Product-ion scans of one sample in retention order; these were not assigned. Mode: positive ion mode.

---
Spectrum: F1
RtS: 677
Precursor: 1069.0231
masses: [1069.025, 786.770, 812.785, 804.779, 784.753, 788.783, 522.524, 504.513, 814.800, 830.793, 548.541, 540.535]
heights: [100, 66, 16, 11, 7, 6, 6, 4, 3, 3, 2, 2]

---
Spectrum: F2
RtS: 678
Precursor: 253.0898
masses: [116.969, 195.037, 59.065, 253.090, 134.979, 114.953, 152.990, 88.939]
heights: [100, 96, 51, 10, 8, 4, 4, 3]

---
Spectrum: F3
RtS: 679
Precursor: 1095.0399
masses: [1095.039, 812.784, 814.799, 840.817, 830.796, 838.801, 810.768, 784.751, 866.831, 786.768, 548.538, 832.810, 530.527, 550.556]
heights: [100, 35, 14, 5, 4, 4, 4, 2, 2, 2, 2, 2, 1, 1]

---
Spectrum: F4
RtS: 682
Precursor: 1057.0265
masses: [1057.021, 774.767, 800.781, 772.751, 786.766, 995.877, 818.795, 828.812, 792.780, 802.802, 814.799, 760.752, 536.539, 522.526]
heights: [100, 18, 17, 7, 6, 5, 3, 3, 2, 2, 2, 1, 1, 1]

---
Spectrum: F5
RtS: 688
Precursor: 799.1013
masses: [411.047, 217.018, 605.074, 799.102, 525.477, 524.475, 587.060, 523.468]
heights: [100, 55, 35, 15, 7, 6, 6, 3]

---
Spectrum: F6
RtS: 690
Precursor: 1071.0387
masses: [1071.037, 788.782, 786.765, 814.800, 715.658, 717.672, 601.519, 842.829, 816.812, 806.797, 804.782, 870.860, 629.547, 522.521]
heights: [100, 23, 17, 16, 8, 8, 6, 4, 3, 3, 2, 2, 2, 2]

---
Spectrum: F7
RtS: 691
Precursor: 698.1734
masses: [638.157, 698.177, 594.168, 521.139, 656.170, 550.175]
heights: [100, 49, 18, 17, 14, 4]

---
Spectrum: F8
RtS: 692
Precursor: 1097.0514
masses: [1097.053, 814.799, 840.813, 842.834, 868.846, 816.816, 812.781, 832.818, 786.775, 756.719, 896.877, 784.747, 870.861, 834.828]
heights: [100, 23, 13, 7, 6, 6, 5, 4, 3, 2, 2, 2, 1, 1]

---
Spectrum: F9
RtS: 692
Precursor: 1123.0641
masses: [1123.070, 840.815, 842.831, 868.848, 866.833, 860.842, 894.861, 782.735, 858.826, 844.846, 810.772, 606.618, 886.865, 838.802]
heights: [100, 17, 16, 10, 8, 2, 2, 2, 2, 1, 1, 1, 1, 1]

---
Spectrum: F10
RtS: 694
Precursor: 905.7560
masses: [905.760, 606.552, 604.538, 605.549, 603.535, 632.568, 578.522, 608.567, 623.500, 888.809, 607.562]
heights: [100, 45, 29, 25, 14, 3, 2, 2, 2, 2, 2]

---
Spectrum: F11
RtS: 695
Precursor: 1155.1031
masses: [1155.106, 1137.087, 872.840, 1119.037, 898.863, 855.742, 59.064, 1138.080, 874.849, 1151.433, 575.507, 195.036, 987.757]
heights: [100, 17, 2, 1, 1, 1, 1, 1, 1, 1, 1, 1, 1]

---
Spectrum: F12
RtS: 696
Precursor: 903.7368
masses: [604.537, 603.534, 602.522, 606.552, 886.792, 605.547, 601.518, 621.617, 647.633]
heights: [100, 56, 18, 15, 9, 9, 8, 5, 4]

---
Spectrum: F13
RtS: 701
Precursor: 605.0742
masses: [217.018, 411.047, 605.076, 265.253]
heights: [100, 81, 8, 5]

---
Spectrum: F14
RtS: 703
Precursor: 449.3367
masses: [59.064, 449.334, 195.035, 407.254, 366.201, 431.386, 407.220, 389.127, 366.212, 389.156, 59.091, 116.968, 217.017, 150.027]
heights: [100, 63, 24, 10, 10, 9, 8, 8, 8, 6, 6, 5, 4, 4]

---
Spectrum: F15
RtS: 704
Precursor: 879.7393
masses: [879.744, 606.554, 578.523, 580.538, 577.519, 579.533, 605.549, 876.998, 597.484, 623.500, 604.535, 599.502]
heights: [100, 41, 40, 33, 22, 21, 20, 2, 2, 2, 1, 1]

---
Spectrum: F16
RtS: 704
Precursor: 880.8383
masses: [880.825, 579.528, 607.557, 578.521, 606.553, 580.538, 581.540, 598.591, 600.607, 262.253, 264.269, 577.516, 605.550, 624.507]
heights: [100, 29, 24, 21, 21, 18, 17, 11, 10, 10, 7, 6, 5, 2]

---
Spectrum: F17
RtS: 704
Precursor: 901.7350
masses: [602.523, 604.538, 601.519, 603.535, 884.779, 600.506, 866.771]
heights: [100, 53, 52, 29, 23, 6, 3]

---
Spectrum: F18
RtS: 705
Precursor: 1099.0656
masses: [1099.071, 842.831, 816.815, 870.860, 844.846, 814.801, 758.734, 834.825, 786.771, 860.834, 898.900, 776.747, 872.864, 606.615]
heights: [100, 21, 16, 9, 7, 3, 3, 3, 2, 2, 2, 1, 1, 1]

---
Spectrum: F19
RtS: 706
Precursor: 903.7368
masses: [604.538, 603.534, 602.522, 606.552, 886.793, 605.547, 601.518]
heights: [100, 55, 17, 15, 9, 8, 8]

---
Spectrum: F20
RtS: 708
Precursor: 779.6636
masses: [744.617, 762.623, 474.333, 562.491, 222.047, 221.046, 726.615, 520.443, 702.572, 490.335, 508.447, 521.458, 481.418, 743.467]
heights: [100, 62, 45, 31, 25, 25, 23, 19, 15, 14, 14, 13, 12, 12]

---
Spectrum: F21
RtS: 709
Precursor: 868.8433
masses: [868.846, 612.608, 586.592, 264.269, 262.253, 614.622, 236.237, 866.093, 584.576, 392.390, 364.358]
heights: [100, 10, 10, 8, 8, 2, 1, 1, 1, 1, 1]

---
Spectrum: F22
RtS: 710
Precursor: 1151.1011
masses: [1151.102, 868.846, 870.864, 894.864, 896.877, 810.771, 886.855, 888.871, 606.615, 866.828, 782.745, 588.609, 612.609]
heights: [100, 23, 16, 8, 4, 3, 3, 2, 2, 2, 1, 1, 1]

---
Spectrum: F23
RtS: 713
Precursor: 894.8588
masses: [894.863, 612.608, 262.254, 614.623, 264.269, 892.023, 392.390, 597.487]
heights: [100, 14, 10, 6, 5, 1, 1, 1]

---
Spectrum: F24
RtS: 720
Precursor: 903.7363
masses: [604.539, 603.535, 602.523, 606.553, 886.792, 601.519, 605.549]
heights: [100, 54, 16, 14, 9, 9, 8]

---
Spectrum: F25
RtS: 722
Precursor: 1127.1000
masses: [1127.104, 870.863, 844.846, 898.895, 872.878, 786.770, 862.858, 888.873, 606.618, 842.831, 588.606, 758.738, 634.650, 804.779]
heights: [100, 25, 22, 4, 4, 4, 3, 3, 2, 2, 2, 1, 1, 1]

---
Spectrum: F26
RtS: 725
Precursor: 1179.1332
masses: [1179.133, 896.879, 898.894, 894.863, 914.887, 916.905, 634.652, 745.708, 810.771, 614.623, 616.638, 632.638]
heights: [100, 31, 12, 3, 3, 2, 1, 1, 1, 1, 1, 1]

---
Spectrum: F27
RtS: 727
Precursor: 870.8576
masses: [870.863, 573.489, 614.623, 264.269, 853.727, 599.504, 575.504, 597.488, 571.473, 549.489, 586.593, 835.719, 868.093, 867.994]
heights: [100, 29, 20, 18, 16, 15, 15, 12, 6, 4, 3, 2, 2, 1]

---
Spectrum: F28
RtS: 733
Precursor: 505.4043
masses: [505.401, 59.064, 195.036, 311.251, 445.375, 174.128, 237.085, 116.969, 400.989, 217.019, 487.259, 487.492, 470.352, 447.359]
heights: [100, 36, 10, 4, 3, 2, 2, 2, 2, 2, 2, 2, 2, 1]

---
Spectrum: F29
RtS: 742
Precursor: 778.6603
masses: [743.622, 473.330, 221.048, 761.633, 481.425, 561.487, 519.442, 725.617, 507.443, 461.292, 713.570, 521.461, 505.424, 479.412]
heights: [100, 33, 23, 12, 12, 11, 11, 10, 8, 7, 6, 5, 5, 5]

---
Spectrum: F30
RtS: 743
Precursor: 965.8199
masses: [880.745, 907.773, 883.769, 771.650, 905.756, 59.065, 882.759]
heights: [100, 56, 42, 13, 12, 5, 3]

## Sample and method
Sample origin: Homo sapiens
Sample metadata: material: white subcutaneous adipose tissue; method: QTOF positive mode
Project: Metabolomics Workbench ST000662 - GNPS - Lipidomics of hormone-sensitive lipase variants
